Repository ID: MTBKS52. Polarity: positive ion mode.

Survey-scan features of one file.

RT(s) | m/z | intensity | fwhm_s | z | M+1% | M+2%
1060 | 712.655 | 4.1e1 | 4 | - | - | -
1060 | 651.853 | 3.3e1 | 5 | - | - | -
1060 | 1382.710 | 2.9e1 | 7 | - | - | -
1060 | 446.880 | 1.9e1 | 5 | - | - | -
1060 | 614.548 | 5.7e1 | 6 | - | - | -
1060 | 572.511 | 4.9e1 | 7 | - | - | -
1060 | 689.673 | 4.6e1 | 4 | - | - | -
1060 | 741.857 | 3.9e1 | 6 | - | - | -
1060 | 938.753 | 3.7e1 | 5 | - | - | -
1060 | 723.627 | 3.0e1 | 5 | - | - | -
1061 | 706.694 | 6.4e1 | 4 | - | - | -
1061 | 698.642 | 5.9e1 | 9 | - | - | -
1061 | 413.270 | 4.4e1 | 8 | - | - | -
1061 | 469.919 | 4.4e1 | 4 | - | - | -
1061 | 569.586 | 3.8e1 | 3 | - | - | -
1061 | 733.714 | 3.5e1 | 4 | - | - | -
1061 | 748.733 | 3.4e1 | 3 | - | - | -
1061 | 242.922 | 2.6e1 | 7 | - | - | -
1061 | 480.439 | 2.6e1 | 6 | - | - | -
1061 | 635.854 | 2.4e1 | 4 | - | - | -
1061 | 466.433 | 2.3e1 | 5 | - | - | -
1061 | 516.446 | 2.1e1 | 8 | - | - | -
1061 | 677.666 | 6.4e1 | 5 | - | - | -
1061 | 642.578 | 6.2e1 | 4 | - | - | -
1061 | 563.520 | 6.0e1 | 8 | - | - | -
1061 | 714.658 | 5.6e1 | 5 | - | - | -
1061 | 654.584 | 5.2e1 | 7 | - | - | -
1061 | 573.491 | 4.4e1 | 7 | - | - | -
1061 | 708.729 | 4.1e1 | 3 | - | - | -
1061 | 518.453 | 3.5e1 | 10 | - | - | -
1062 | 697.615 | 4.4e1 | 4 | - | - | -
1062 | 740.666 | 3.0e1 | 3 | - | - | -
1062 | 490.423 | 2.1e1 | 2 | - | - | -
1062 | 614.559 | 5.6e1 | 3 | - | - | -
1062 | 732.699 | 5.2e1 | 8 | - | - | -
1062 | 484.482 | 3.1e1 | 6 | - | - | -
1062 | 338.341 | 1.9e1 | 6 | - | - | -
1062 | 907.812 | 1.7e1 | 4 | - | - | -
1063 | 691.660 | 6.1e1 | 9 | - | - | -
1063 | 625.638 | 5.0e1 | 3 | - | - | -
1063 | 599.506 | 4.5e1 | 3 | - | - | -
1063 | 663.451 | 3.3e1 | 5 | - | - | -
1063 | 551.522 | 6.0e1 | 8 | - | - | -
1063 | 504.441 | 3.7e1 | 6 | - | - | -
1063 | 492.443 | 3.3e1 | 9 | - | - | -
1063 | 129.985 | 3.0e1 | 8 | - | - | -
1064 | 589.535 | 6.9e1 | 14 | - | - | -
1064 | 567.556 | 6.8e1 | 9 | - | - | -
1064 | 553.530 | 6.7e1 | 3 | - | - | -
1064 | 615.549 | 6.5e1 | 19 | - | - | -
1064 | 718.705 | 6.1e1 | 11 | - | - | -
1064 | 721.590 | 5.5e1 | 3 | - | - | -
1064 | 669.588 | 5.1e1 | 4 | - | - | -
1064 | 498.495 | 4.6e1 | 5 | - | - | -
1064 | 653.563 | 3.8e1 | 6 | - | - | -
1064 | 725.655 | 2.9e1 | 6 | - | - | -
1064 | 763.511 | 2.7e1 | 9 | - | - | -
1064 | 766.701 | 2.4e1 | 3 | - | - | -
1064 | 565.536 | 6.8e1 | 16 | - | - | -
1064 | 627.562 | 6.1e1 | 5 | - | - | -
1064 | 712.658 | 5.5e1 | 4 | - | - | -
1064 | 537.503 | 5.0e1 | 8 | - | - | -
1064 | 532.470 | 4.4e1 | 5 | - | - | -
1064 | 525.514 | 3.5e1 | 7 | - | - | -
1064 | 495.444 | 1.9e1 | 5 | - | - | -
1064 | 909.774 | 1.4e1 | 3 | - | - | -
1065 | 534.486 | 5.9e1 | 4 | - | - | -
1065 | 469.930 | 4.4e1 | 3 | - | - | -
1065 | 496.475 | 4.3e1 | 5 | - | - | -
1065 | 745.692 | 3.4e1 | 4 | - | - | -
1065 | 555.444 | 2.9e1 | 3 | - | - | -
1065 | 447.901 | 2.8e1 | 3 | - | - | -
1065 | 502.429 | 1.3e1 | 3 | - | - | -
1065 | 539.524 | 5.5e1 | 6 | - | - | -
1065 | 728.697 | 5.2e1 | 2 | - | - | -
1065 | 683.626 | 4.9e1 | 3 | - | - | -
1065 | 530.833 | 2.3e1 | 4 | - | - | -
1065 | 143.062 | 2.0e1 | 5 | - | - | -
1065 | 243.941 | 1.9e1 | 7 | - | - | -
1065 | 197.969 | 1.2e1 | 6 | - | - | -
1066 | 671.611 | 6.2e1 | 7 | - | - | -
1066 | 549.506 | 6.0e1 | 9 | - | - | -
1066 | 601.529 | 5.8e1 | 7 | - | - | -
1066 | 575.520 | 5.2e1 | 4 | - | - | -
1066 | 537.510 | 5.1e1 | 9 | - | - | -
1067 | 677.655 | 6.8e1 | 9 | - | - | -
1067 | 643.583 | 5.5e1 | 8 | - | - | -
1067 | 701.648 | 4.9e1 | 5 | - | - | -
1067 | 756.705 | 3.3e1 | 4 | - | - | -
1067 | 107.965 | 1.7e1 | 3 | - | - | -
1067 | 612.636 | 4.2e1 | 5 | - | - | -
1068 | 560.504 | 6.7e1 | 13 | - | - | -
1068 | 685.615 | 4.5e1 | 5 | - | - | -
1068 | 527.839 | 6.5e1 | 3 | - | - | -
1069 | 171.984 | 3.1e1 | 3 | - | - | -
1070 | 475.714 | 2.9e1 | 6 | - | - | -
1070 | 272.887 | 6.1e1 | 5 | - | - | -
1070 | 467.785 | 5.2e1 | 4 | - | - | -
1070 | 124.955 | 3.5e1 | 6 | - | - | -
1070 | 203.970 | 3.0e1 | 3 | - | - | -
